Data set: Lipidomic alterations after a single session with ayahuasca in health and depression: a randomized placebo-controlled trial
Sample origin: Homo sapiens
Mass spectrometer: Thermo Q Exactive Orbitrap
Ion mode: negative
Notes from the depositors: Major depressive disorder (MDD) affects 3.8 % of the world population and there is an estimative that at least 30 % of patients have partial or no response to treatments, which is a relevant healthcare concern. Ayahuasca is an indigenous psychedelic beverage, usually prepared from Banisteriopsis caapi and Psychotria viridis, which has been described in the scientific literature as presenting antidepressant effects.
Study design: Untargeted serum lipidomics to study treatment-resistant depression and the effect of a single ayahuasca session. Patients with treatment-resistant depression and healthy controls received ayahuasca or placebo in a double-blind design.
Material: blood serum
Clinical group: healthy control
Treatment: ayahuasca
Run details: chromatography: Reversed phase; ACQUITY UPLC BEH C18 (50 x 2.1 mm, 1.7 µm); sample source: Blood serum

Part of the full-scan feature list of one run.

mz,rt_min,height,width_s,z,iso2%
197.1547,1.20,2.8e5,7,-,-
186.0384,1.20,2.0e5,9,-,-
295.2280,1.20,2.0e5,8,-,-
141.0624,1.20,1.9e5,8,-,-
128.0354,1.20,1.4e5,9,-,-
811.3462,1.20,1.1e5,4,-,-
131.0826,1.20,9.9e4,10,-,-
452.0722,1.20,8.7e4,24,-,-
203.0203,1.21,2.4e5,8,-,-
410.1621,1.21,1.6e5,7,-,-
156.0277,1.21,1.4e5,8,-,-
174.0885,1.21,1.2e5,9,-,-
505.2446,1.21,1.0e5,4,-,-
104.0354,1.23,1.6e5,12,-,-
838.3662,1.23,1.4e5,5,1,-
619.2883,1.23,1.1e5,5,-,-
118.0511,1.24,2.4e5,14,-,-
161.9940,1.24,1.1e5,11,-,-
467.3124,1.24,1.1e5,5,-,-
477.2494,1.25,3.5e5,5,1,-
495.2789,1.25,2.1e5,5,-,-
407.1872,1.25,1.7e5,8,-,-
200.0541,1.25,1.2e5,15,-,-
801.3470,1.25,1.2e5,5,-,-
396.8764,1.25,1.2e5,36,-,-
356.9763,1.25,1.0e5,46,-,-
1152.5596,1.25,8.7e4,5,-,-
659.3227,1.26,1.5e5,4,1,-
131.0462,1.26,1.3e5,16,-,-
298.2469,1.26,8.6e4,38,-,-
325.1446,1.28,1.9e5,5,-,-
388.1402,1.29,1.3e5,4,-,-
176.0096,1.29,9.2e4,15,-,-
129.0194,1.29,8.6e4,45,-,-
546.2592,1.30,1.6e5,39,-,-
146.9719,1.30,1.2e5,7,-,-
343.2277,1.31,2.8e5,4,-,-
653.3015,1.31,1.4e5,7,-,-
223.1704,1.31,1.4e5,8,-,-
755.0724,1.33,2.5e5,5,1,-
736.1382,1.33,2.2e5,5,1,-
519.2600,1.33,1.7e5,5,-,-
125.9001,1.33,1.3e5,6,-,-
240.0588,1.34,1.4e5,6,-,-
337.2054,1.34,1.0e5,5,-,-
223.0281,1.35,4.8e5,4,-,-
141.0116,1.35,3.6e5,33,-,-
203.0285,1.35,2.5e5,16,-,-
241.0565,1.35,1.3e5,6,-,-
216.0238,1.35,1.1e5,17,-,-
159.1026,1.35,8.8e4,41,-,-
225.0249,1.35,8.8e4,6,-,-
144.0277,1.36,2.1e5,9,-,-
162.9399,1.36,1.0e5,14,-,-
140.9130,1.36,9.3e4,31,-,-
811.3472,1.36,8.6e4,4,-,-
737.3098,1.38,1.1e5,7,-,-
761.3547,1.39,3.9e5,5,1,-
218.0064,1.39,2.9e5,65,-,-
412.9049,1.39,2.1e5,13,-,-
238.9941,1.39,1.7e5,16,-,-
330.9018,1.39,1.7e5,21,-,-
142.9751,1.39,1.6e5,11,-,-
424.1778,1.39,1.2e5,8,-,-
403.0002,1.39,1.2e5,14,-,-
421.2033,1.39,1.1e5,8,-,-
146.9612,1.39,8.9e4,9,-,-
764.3296,1.40,1.6e5,4,1,-
459.2028,1.40,1.3e5,15,-,-
385.9705,1.40,1.0e5,50,-,-
171.0200,1.40,9.7e4,32,-,-
625.1640,1.41,2.4e5,5,-,-
352.9381,1.41,1.5e5,16,-,-
408.8791,1.41,9.1e4,13,-,-
270.9352,1.44,1.8e5,20,-,-
430.8609,1.44,1.3e5,13,-,-
125.9000,1.44,8.8e4,7,-,-
689.1769,1.45,3.6e5,5,1,-
233.9783,1.45,1.4e5,64,-,-
509.2314,1.45,1.4e5,3,-,-
249.1861,1.45,1.1e5,6,-,-
536.2506,1.45,1.1e5,4,-,-
246.9942,1.45,9.5e4,63,-,-
818.5839,1.45,9.2e4,51,-,-
146.9720,1.46,1.2e5,21,-,-
692.1513,1.46,9.6e4,4,-,-
467.3121,1.47,1.4e5,5,-,-
354.2652,1.47,1.2e5,5,-,-
753.1896,1.49,3.0e5,5,1,-
125.9001,1.49,1.1e5,10,-,-
1077.5222,1.50,1.7e5,7,1,-
146.9614,1.50,9.5e4,13,-,-
451.1706,1.50,8.6e4,15,-,-
413.1970,1.52,1.6e5,6,-,-
316.1167,1.52,1.2e5,4,-,-
817.2011,1.54,1.6e5,5,-,-
987.0921,1.54,1.2e5,6,1,-
469.1399,1.55,3.5e5,5,-,-
431.1837,1.55,1.3e5,5,-,-
471.1363,1.55,1.0e5,4,-,-
146.9598,1.56,1.2e5,13,-,-
499.1715,1.56,9.9e4,5,-,-
220.9959,1.57,1.1e5,63,-,-
209.9690,1.60,4.1e5,47,-,-
234.1028,1.60,2.2e5,4,-,-
148.9701,1.61,2.3e5,50,-,-
376.8914,1.61,1.1e5,58,-,-
125.9000,1.61,1.0e5,8,-,-
334.8967,1.67,1.8e5,26,-,-
457.2358,1.68,3.6e5,6,1,-
315.9272,1.68,3.1e5,61,-,-
469.8854,1.68,1.4e5,16,-,-
753.1894,1.70,1.4e5,10,-,-
220.1190,1.71,1.1e5,9,-,-
190.8946,1.72,1.2e5,44,-,-
146.9719,1.72,1.2e5,14,-,-
188.8976,1.73,1.5e5,44,-,-
236.9531,1.73,8.6e4,18,-,-
348.8757,1.75,1.2e5,27,-,-
355.9779,1.76,4.1e5,49,-,-
311.9017,1.76,2.9e5,55,-,-
346.8787,1.76,2.6e5,27,-,-
572.8057,1.76,1.1e5,25,-,-
313.0785,1.76,1.0e5,5,-,-
125.9001,1.76,9.4e4,9,-,-
172.9657,1.76,8.9e4,7,-,-
130.9922,1.76,8.7e4,48,-,-
293.8912,1.77,2.9e5,55,-,-
294.8883,1.77,1.9e5,48,-,-
391.9083,1.78,5.0e5,42,-,-
392.9057,1.78,3.0e5,63,-,-
512.8385,1.78,1.0e5,28,-,-
370.8688,1.80,5.2e5,50,-,-
561.3071,1.80,4.8e5,6,-,-
287.9116,1.80,2.1e5,28,-,-
817.2017,1.80,1.6e5,12,-,-
430.8356,1.80,1.2e5,31,-,-
654.8080,1.80,9.9e4,23,-,-
452.8725,1.80,8.7e4,23,-,-
433.2359,1.81,5.1e5,6,1,-
364.8892,1.81,4.0e5,26,1,42
312.8988,1.81,2.3e5,55,-,-
373.8977,1.81,1.5e5,18,-,-
434.8613,1.82,3.6e5,56,1,-
175.0975,1.82,9.9e4,35,-,-
125.9004,1.82,9.1e4,6,-,-
415.8869,1.82,8.8e4,14,-,-
433.9552,1.83,1.3e5,43,-,-
121.9441,1.85,3.4e5,52,-,-
251.2017,1.85,1.9e5,11,-,-
147.9630,1.85,1.6e5,48,-,-
197.9631,1.86,2.4e5,4,-,-
240.9454,1.86,1.1e5,10,-,-
496.8899,1.87,2.2e5,3,-,-
500.9161,1.88,5.4e5,8,-,-
478.9339,1.88,5.1e5,10,-,-
118.9695,1.88,3.6e5,10,-,-
257.1028,1.88,1.3e5,2,-,-
419.9133,1.88,1.2e5,8,-,-
181.0095,1.90,5.1e5,7,-,-
129.9759,1.90,2.8e5,7,-,-
562.3105,1.90,2.7e5,4,-,-
537.3469,1.90,2.4e5,5,-,-
198.9756,1.90,2.4e5,7,-,-
389.0765,1.90,2.3e5,5,-,-
241.1082,1.90,2.2e5,7,-,-
445.2444,1.90,2.0e5,7,-,-
401.2184,1.90,1.9e5,5,-,-
331.1398,1.90,1.9e5,7,-,-
259.1189,1.90,1.7e5,3,-,-
217.1080,1.90,1.7e5,6,-,-
431.2285,1.90,1.7e5,6,-,-
329.1604,1.90,1.5e5,7,-,-
388.9840,1.90,1.2e5,7,-,-
686.9584,1.91,5.3e5,5,-,-
649.0093,1.91,5.2e5,4,-,-
768.9613,1.91,5.2e5,4,-,-
739.0010,1.91,5.2e5,4,-,-
690.9942,1.91,5.0e5,3,-,-
582.9733,1.91,4.8e5,6,-,-
627.0188,1.91,4.2e5,4,-,-
276.9919,1.91,4.1e5,4,-,-
364.9512,1.91,3.9e5,7,-,-
194.9886,1.91,3.8e5,4,-,-
664.9757,1.91,3.8e5,4,-,-
731.0121,1.91,3.6e5,3,-,-
405.2858,1.91,3.1e5,4,-,-
375.9852,1.91,2.8e5,3,-,-
297.0078,1.91,2.7e5,4,-,-
399.0400,1.91,2.7e5,7,-,-
331.0001,1.91,2.7e5,6,-,-
227.0534,1.91,2.4e5,4,-,-
881.2137,1.91,2.2e5,7,-,-
171.0275,1.91,2.2e5,5,-,-
528.9855,1.91,1.7e5,5,-,-
850.9646,1.91,1.6e5,4,-,-
327.0002,1.91,1.5e5,8,-,-
475.2551,1.91,1.2e5,6,-,-
410.9873,1.92,5.4e5,4,-,-
492.9903,1.92,5.3e5,4,-,-
307.9973,1.92,4.8e5,3,-,-
608.9913,1.92,4.8e5,4,-,-
687.0071,1.92,4.5e5,3,-,-
164.9571,1.92,4.4e5,4,-,-
225.9943,1.92,4.4e5,3,-,-
664.9218,1.92,4.2e5,5,-,-
364.9787,1.92,4.0e5,5,-,-
446.9824,1.92,3.9e5,4,-,-
545.0155,1.92,3.8e5,7,-,-
390.3124,1.92,3.2e5,5,-,-
255.9604,1.92,3.1e5,9,-,-
282.9757,1.92,2.8e5,5,-,-
522.8972,1.92,2.7e5,6,-,-
228.0454,1.92,2.7e5,4,-,-
115.9207,1.92,2.4e5,5,-,-
446.9547,1.92,2.2e5,6,-,-
257.0517,1.92,2.2e5,3,-,-
287.0446,1.92,2.1e5,5,-,-
413.0032,1.92,2.0e5,5,-,-
746.9254,1.92,2.0e5,5,-,-
375.1660,1.92,2.0e5,7,-,-
415.2341,1.92,1.8e5,4,-,-
256.9579,1.92,1.8e5,13,-,-
468.3073,1.92,1.8e5,7,-,-
113.0608,1.92,1.8e5,4,-,-
348.9657,1.92,1.7e5,4,-,-
273.1342,1.92,1.6e5,5,-,-
552.9905,1.92,1.5e5,4,-,-
371.1700,1.92,1.5e5,6,-,-
331.1763,1.92,1.3e5,7,-,-
604.9016,1.92,1.3e5,6,-,-
357.1917,1.92,1.3e5,7,-,-
375.2024,1.92,1.2e5,8,-,-
301.1295,1.92,1.2e5,9,-,-
582.9189,1.93,4.7e5,7,1,-
282.9482,1.93,3.8e5,7,-,-
194.9398,1.93,2.4e5,10,-,-
660.8964,1.93,2.4e5,5,-,-
317.1603,1.93,2.3e5,6,-,-
501.9170,1.93,2.0e5,6,-,-
337.9644,1.93,2.0e5,7,-,-
417.2131,1.93,1.9e5,8,-,-
333.1555,1.93,1.9e5,6,-,-
243.1239,1.93,1.7e5,7,-,-
600.8751,1.93,1.4e5,7,-,-
338.9609,1.93,1.3e5,8,-,-
201.0769,1.93,1.3e5,7,-,-
426.9333,1.93,1.1e5,8,-,-
336.9098,1.96,3.4e5,18,-,-
496.8903,1.97,1.9e5,7,-,-
283.0287,1.97,1.2e5,4,-,-
578.8928,1.97,9.1e4,3,-,-
231.1754,1.98,2.4e5,6,-,-
178.9632,1.98,1.4e5,19,-,-
174.0019,1.98,1.3e5,3,-,-
125.8995,1.98,9.8e4,6,-,-
414.8871,1.99,4.4e5,18,1,13
197.9632,1.99,2.8e5,7,-,-
144.0277,1.99,2.3e5,9,-,-
230.0281,1.99,1.9e5,7,-,-
556.8570,1.99,1.3e5,8,-,-
300.0808,1.99,1.3e5,18,-,-
240.9454,1.99,1.2e5,7,-,-
396.8763,1.99,1.2e5,7,-,-
474.9083,1.99,9.6e4,13,-,-
148.9701,2.01,2.8e5,194,-,-
474.8538,2.02,2.0e5,18,-,-
147.9630,2.02,1.9e5,79,-,-
332.8840,2.04,1.2e5,16,-,-
116.0717,2.04,1.1e5,28,-,-
247.1703,2.06,3.3e5,5,1,-
114.9363,2.06,9.1e4,111,-,-
279.9181,2.07,1.5e5,7,-,-
271.2282,2.09,1.1e5,27,-,-
188.8976,2.11,1.8e5,18,-,-
434.8614,2.12,4.0e5,16,-,-
359.2204,2.12,2.1e5,6,-,-
373.2051,2.12,1.3e5,6,-,-
599.3201,2.13,9.5e4,5,-,-
125.9001,2.13,9.0e4,14,-,-
391.9084,2.15,5.5e5,13,-,-
435.8610,2.15,1.5e5,10,-,-
393.9045,2.15,1.3e5,16,-,-
353.0138,2.15,1.2e5,15,-,-
364.8891,2.18,3.5e5,14,1,45
534.8206,2.18,9.6e4,14,-,-
346.8787,2.19,2.3e5,14,1,53
373.8976,2.19,1.5e5,13,-,-
274.9719,2.20,3.4e5,82,-,-
287.9115,2.20,2.0e5,14,-,-
334.8966,2.20,1.7e5,15,-,-
371.8683,2.20,1.4e5,16,-,-
654.8082,2.20,9.1e4,16,1,-
323.1897,2.22,2.6e5,6,-,-
467.3124,2.22,1.5e5,21,-,-
469.8855,2.22,1.4e5,12,-,-
512.8387,2.22,1.3e5,14,-,-
433.9552,2.22,1.1e5,13,-,-
494.8279,2.22,8.5e4,16,-,-
309.2049,2.23,3.6e5,6,1,-
409.2361,2.24,4.7e5,7,1,-
144.0277,2.27,1.6e5,7,-,-
412.9050,2.28,3.6e5,10,1,16
430.8610,2.28,2.1e5,10,-,-
403.0001,2.28,1.6e5,9,-,-
314.9807,2.28,1.5e5,9,-,-
450.8355,2.28,1.0e5,10,1,-
390.8687,2.28,9.8e4,8,-,-
510.8817,2.28,9.8e4,5,-,-
450.9150,2.28,9.2e4,5,-,-
396.9834,2.28,9.0e4,7,-,-
216.9191,2.28,8.8e4,15,-,-
162.9399,2.29,5.4e5,6,-,-
320.9971,2.29,5.1e5,7,1,11
238.9940,2.29,4.9e5,7,-,-
142.9752,2.29,4.8e5,7,-,-
330.9018,2.29,4.3e5,8,1,17
270.9352,2.29,4.2e5,7,-,-
336.9720,2.29,3.0e5,4,-,-
408.8793,2.29,1.9e5,9,1,32
183.9057,2.29,1.6e5,7,-,-
254.9682,2.29,1.5e5,4,-,-
428.8794,2.29,1.5e5,6,-,-
418.9749,2.29,1.5e5,4,-,-
352.8836,2.29,1.1e5,7,-,-
446.8352,2.29,1.0e5,6,-,-
368.9123,2.30,1.6e5,5,-,-
132.9465,2.30,1.1e5,7,-,-
374.9200,2.30,1.0e5,9,-,-
352.9377,2.31,2.1e5,9,-,-
494.9079,2.31,1.1e5,9,-,-
490.8280,2.31,9.1e4,11,-,-
434.8864,2.31,8.9e4,15,-,-
589.3390,2.34,1.9e5,7,1,-
146.9596,2.34,1.2e5,4,-,-
435.2518,2.36,1.5e5,7,-,-
201.0769,2.40,8.9e4,53,-,-
307.1223,2.41,2.4e5,6,-,-
358.9459,2.43,9.3e4,16,-,-
333.2286,2.43,8.8e4,4,-,-
141.0609,2.45,1.4e5,6,-,-
336.9641,2.46,2.2e5,61,-,-
125.9001,2.48,1.0e5,10,-,-
234.9759,2.49,1.1e5,85,-,-
200.9452,2.50,1.6e5,50,-,-
349.2052,2.51,5.1e5,7,1,-
140.9720,2.51,1.4e5,7,-,-
174.9620,2.52,1.9e5,97,-,-
427.1828,2.52,8.6e4,5,-,-
156.9984,2.54,3.4e5,159,-,-
316.9246,2.54,1.2e5,39,-,-
161.0456,2.54,1.0e5,55,-,-
125.9000,2.54,8.7e4,5,-,-
556.8569,2.55,8.9e4,28,-,-
512.8387,2.57,1.4e5,51,1,-
375.8941,2.59,1.8e5,50,-,-
141.0116,2.60,2.8e5,24,-,-
141.0617,2.60,1.5e5,9,-,-
314.8734,2.61,1.1e5,41,-,-
291.1967,2.64,9.9e4,5,-,-
125.9000,2.65,8.7e4,8,-,-
352.9489,2.66,1.3e5,56,-,-
146.9600,2.66,1.2e5,16,-,-
292.9460,2.67,5.4e5,137,-,-
434.8613,2.67,4.7e5,58,-,-
233.9784,2.67,1.4e5,39,-,-
279.9182,2.68,1.2e5,9,-,-
654.8084,2.68,9.9e4,42,-,-
470.8281,2.68,9.1e4,33,-,-
385.2361,2.71,4.7e5,7,1,-
399.2208,2.71,2.8e5,5,1,-
508.8128,2.71,1.2e5,59,-,-
141.0627,2.72,1.3e5,6,-,-
376.8914,2.73,1.2e5,56,-,-
141.0118,2.75,2.8e5,22,-,-
146.9611,2.75,1.1e5,13,-,-
435.8610,2.76,1.2e5,59,-,-
254.9067,2.76,1.0e5,38,-,-
140.9730,2.77,1.4e5,4,-,-
431.3016,2.78,1.4e5,6,-,-
534.8204,2.78,1.0e5,56,-,-
418.9673,2.80,9.4e4,47,-,-
229.0449,2.81,8.6e4,23,-,-
572.8056,2.82,1.7e5,46,-,-
371.8684,2.85,2.2e5,67,-,-
157.0506,2.85,8.9e4,67,-,-
494.8281,2.86,1.0e5,50,-,-
125.9001,2.89,9.5e4,10,-,-
294.8883,2.91,2.4e5,61,-,-
234.9215,2.92,5.4e5,178,-,-
470.2793,2.92,1.2e5,21,-,-
312.8989,2.93,2.8e5,57,-,-
293.8912,2.95,3.3e5,64,-,-
141.0628,2.95,1.2e5,13,-,-
141.0114,2.96,2.7e5,46,-,-
474.8540,2.96,1.7e5,48,-,-
129.0194,2.98,1.0e5,42,-,-
311.9017,3.01,4.6e5,60,-,-
453.1986,3.01,2.4e5,7,-,-
685.5262,3.01,1.3e5,6,-,-
